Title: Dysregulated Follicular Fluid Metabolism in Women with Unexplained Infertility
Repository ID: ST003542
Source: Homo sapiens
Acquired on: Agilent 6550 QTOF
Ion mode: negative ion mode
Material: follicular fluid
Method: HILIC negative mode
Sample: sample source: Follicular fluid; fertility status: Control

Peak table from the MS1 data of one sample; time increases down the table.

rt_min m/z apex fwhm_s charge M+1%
11.12 436.0639 1.7e3 199 - -
11.18 255.8159 1.9e4 566 - -
11.18 220.8396 2.4e3 486 - -
11.18 258.8130 1.7e3 556 - -
11.22 509.0494 6.0e3 246 - -
11.27 219.8398 2.6e4 561 - -
11.27 221.8367 1.7e4 559 - -
11.29 217.8442 1.9e3 537 - -
11.31 257.8129 1.8e4 566 - -
11.31 128.0311 5.8e3 47 - -
11.37 176.8316 1.7e3 274 - -
11.41 259.8097 6.5e3 557 - -
11.41 184.8713 3.0e3 557 - -
11.47 172.8373 4.8e3 581 - -
11.61 223.8336 3.6e3 548 - -
11.61 236.9101 1.8e3 226 - -
11.64 174.8344 4.2e3 585 - -
11.76 210.9679 2.0e3 587 - -
11.81 174.9499 4.1e3 320 - -
12.18 163.8346 3.0e3 376 - -
12.23 161.8375 4.9e3 298 - -
12.43 611.1334 1.9e4 409 - -
12.44 167.0164 3.8e3 22 - -
12.58 160.8377 1.1e5 339 - -
12.61 198.8028 2.2e3 354 - -
12.72 196.8058 1.8e3 398 - -
12.77 162.8346 9.3e4 337 - -
12.77 164.8315 2.8e4 340 - -
12.77 251.0708 6.4e3 18 1 14
12.77 158.8420 5.6e3 335 - -
12.77 166.8283 3.3e3 334 - -
13.33 191.0508 9.3e3 30 1 11
13.36 612.1355 4.7e3 418 1 54
13.61 179.0507 1.8e3 33 - -
14.14 195.0287 2.0e3 82 - -
14.30 195.0380 2.0e3 19 - -
14.84 165.0352 2.4e3 49 - -
15.11 195.0453 1.8e4 47 1 9
15.46 177.0185 1.9e3 318 - -
16.30 173.0406 3.6e3 194 - -
16.53 731.0132 2.0e3 38 1 40
16.57 134.0428 2.1e3 327 - -
16.63 697.4541 2.4e3 12 1 46
16.65 725.4851 4.6e3 8 1 46
16.65 711.4704 3.8e3 10 - -
16.68 153.8640 5.7e3 57 - -
16.68 155.8609 3.6e3 54 - -
16.68 409.3015 2.1e3 12 - -
16.73 508.0460 3.4e4 53 2 60
16.73 527.3276 3.4e3 12 1 36
16.73 581.4218 3.0e3 14 1 46
16.73 436.0634 2.0e3 53 2 51
16.76 464.0565 1.2e4 53 2 57
16.76 486.0508 9.2e3 53 2 71
16.76 517.0510 5.4e3 52 1 28
16.76 331.1006 1.9e3 38 - -
16.76 451.0666 1.8e3 55 2 66
16.82 255.2268 5.5e3 19 - -
16.82 499.3536 5.1e3 16 - -
16.82 535.3302 3.3e3 13 - -
16.82 281.2417 1.9e3 16 - -
16.82 457.3079 1.9e3 16 - -
16.82 242.1702 1.7e3 53 - -
16.89 283.2576 7.6e3 14 - -
16.89 495.0551 2.4e3 62 2 63
17.00 517.5525 2.9e3 54 - -
17.04 599.5177 1.4e4 19 1 40
17.04 442.0634 2.1e3 53 - -
17.04 857.6580 1.8e3 18 1 52
17.04 389.1080 1.7e3 166 - -
17.10 627.5482 3.7e3 23 1 49
17.10 847.6299 2.3e3 26 1 63
17.10 459.1594 1.8e3 99 - -
17.15 397.2175 2.5e3 38 - -
17.15 413.1023 2.3e3 60 - -
17.20 353.1922 5.2e3 31 1 21
17.20 421.2179 4.5e3 27 1 26
17.24 309.1668 9.4e3 31 1 17
17.24 331.0965 3.0e3 42 - -
17.24 381.2232 2.3e3 30 - -
17.28 265.1417 4.2e4 30 1 13
17.28 293.1721 1.9e4 27 1 17
17.28 311.1617 1.4e4 36 1 19
17.28 325.1770 1.4e4 37 1 22
17.28 473.2731 9.1e3 18 1 30
17.28 666.0474 6.4e3 12 1 49
17.28 297.1460 4.8e3 36 1 18
17.28 337.1978 4.2e3 27 - -
17.28 253.0140 2.7e3 541 - -
17.28 126.9008 2.4e3 41 - -
17.28 319.0840 1.7e3 88 - -
17.33 339.1925 1.1e4 37 1 22
17.33 325.0110 5.5e3 62 - -
17.33 489.2681 1.8e3 20 - -
17.33 773.5571 1.7e3 16 1 46
17.39 134.8907 2.6e4 202 - -
17.39 136.8878 9.0e3 195 - -
17.39 321.2023 1.9e3 27 - -
17.39 275.0465 1.6e3 109 - -
17.46 327.0098 2.5e3 89 - -
